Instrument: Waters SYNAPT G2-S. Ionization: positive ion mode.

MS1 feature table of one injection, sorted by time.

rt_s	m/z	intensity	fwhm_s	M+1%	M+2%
230	343.138	2.9e3	15	-	-
234	425.177	7.9e3	16	-	-
234	481.131	5.1e3	20	24	-
234	407.167	2.8e3	28	-	-
237	269.136	3.3e3	20	-	-
237	203.179	3.2e3	32	-	-
237	496.180	3.1e3	20	-	-
242	454.207	9.5e3	13	-	-
242	265.105	4.2e3	28	-	-
242	471.183	4.1e3	17	-	-
245	274.201	2.2e4	32	-	-
245	451.193	1.6e4	17	20	-
245	333.131	4.1e3	25	-	-
245	293.138	3.6e3	20	-	-
245	364.059	3.2e3	25	-	-
245	485.118	2.8e3	13	-	-
250	328.212	7.4e3	17	-	-
250	233.076	6.4e3	20	-	-
250	473.198	6.3e3	17	20	-
250	139.007	4.2e3	24	-	-
258	369.152	2.8e6	15	15	2
258	293.146	4.4e5	12	12	1
258	311.149	1.8e5	15	15	2
258	265.143	4.7e4	20	-	-
258	135.117	4.5e4	15	-	-
258	385.123	3.8e4	15	-	-
258	193.120	3.6e4	15	-	-
258	107.086	3.0e4	15	-	-
258	153.128	2.9e4	24	-	-
258	247.133	2.4e4	15	-	-
258	193.062	2.0e4	24	-	-
258	283.153	1.9e4	15	-	-
258	275.127	1.9e4	20	16	-
258	184.057	1.6e4	15	-	-
258	400.080	1.5e4	12	37	-
258	129.067	1.1e4	12	-	-
258	118.065	7.9e3	15	-	-
258	231.137	7.7e3	15	-	-
258	249.148	6.8e3	24	-	-
258	105.070	5.4e3	15	-	-
